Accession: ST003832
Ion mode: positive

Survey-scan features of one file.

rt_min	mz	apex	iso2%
9.49	265.102	3.0e5	-
9.49	385.054	2.7e5	-
9.49	567.052	2.4e5	-
9.49	206.066	2.4e5	-
9.49	146.981	2.1e5	-
9.49	173.056	1.8e5	-
9.49	391.017	1.7e5	-
9.49	361.172	1.5e5	-
9.49	266.123	1.1e5	-
9.49	129.066	9.6e4	-
9.52	213.048	4.7e5	-
9.52	311.094	3.4e5	-
9.52	252.071	3.3e5	-
9.52	134.045	2.9e5	-
9.52	294.081	2.4e5	-
9.52	144.066	2.3e5	-
9.52	300.090	2.2e5	-
9.52	435.092	1.9e5	-
9.52	396.094	1.8e5	-
9.52	296.097	1.4e5	-
9.52	117.066	1.3e5	-
9.52	255.058	1.1e5	-
9.52	365.105	1.1e5	-
9.52	293.084	8.4e4	-
9.52	304.113	7.8e4	-
9.54	298.096	3.8e5	-
9.54	290.067	3.2e5	-
9.54	414.104	2.7e5	-
9.54	92.046	2.3e5	-
9.54	172.060	2.2e5	-
9.54	281.061	2.1e5	-
9.54	234.076	1.9e5	-
9.54	290.098	1.8e5	-
9.54	109.054	1.4e5	-
9.54	213.160	8.9e4	-
9.54	205.082	7.2e4	-
9.54	178.071	6.4e4	-
9.57	250.092	4.9e5	-
9.57	238.045	4.2e5	-
9.57	507.113	3.7e5	-
